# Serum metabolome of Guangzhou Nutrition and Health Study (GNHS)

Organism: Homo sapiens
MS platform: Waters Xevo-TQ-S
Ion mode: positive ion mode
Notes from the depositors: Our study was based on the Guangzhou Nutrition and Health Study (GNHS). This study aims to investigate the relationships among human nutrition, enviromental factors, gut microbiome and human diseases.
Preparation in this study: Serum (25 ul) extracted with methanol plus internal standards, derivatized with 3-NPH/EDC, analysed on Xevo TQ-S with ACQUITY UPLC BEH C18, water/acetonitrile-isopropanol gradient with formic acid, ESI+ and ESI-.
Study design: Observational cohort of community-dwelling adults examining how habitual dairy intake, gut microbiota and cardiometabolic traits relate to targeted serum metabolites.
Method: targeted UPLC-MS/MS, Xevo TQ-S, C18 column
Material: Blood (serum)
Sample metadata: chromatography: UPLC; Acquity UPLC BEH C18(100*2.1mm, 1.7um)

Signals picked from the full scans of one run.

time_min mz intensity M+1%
4.32 344.100 2.7e4 -
4.36 367.200 2.9e5 -
4.37 489.200 4.9e3 -
4.43 309.100 1.3e4 -
4.51 324.100 2.9e4 -
4.51 406.990 4.1e6 -
4.52 404.100 2.1e6 -
4.52 324.000 5.9e4 -
4.53 432.000 3.5e3 -
4.54 131.900 4.6e4 -
4.55 309.100 6.4e3 -
4.60 318.100 3.9e4 -
4.62 290.000 2.1e4 -
4.64 309.100 7.1e5 -
4.65 324.100 1.9e4 -
4.66 301.100 4.0e5 -
4.67 404.100 1.3e4 -
4.67 318.100 2.0e5 -
4.67 489.200 6.2e4 -
4.67 432.000 1.1e4 -
4.68 131.900 1.6e4 -
4.69 296.000 3.2e4 -
4.78 344.100 1.3e4 -
4.79 324.000 5.7e4 -
4.79 324.100 3.3e4 -
4.81 290.000 4.9e3 -
4.83 131.900 1.0e4 -
4.84 432.000 4.3e4 -
4.84 406.990 5.6e3 -
4.86 518.200 6.4e4 -
4.88 309.100 2.5e4 -
4.89 301.100 5.0e4 -
4.91 404.100 1.4e4 -
4.91 362.100 1.1e4 -
4.91 290.000 5.1e3 -
4.92 406.990 6.6e3 -
4.94 432.000 7.1e3 -
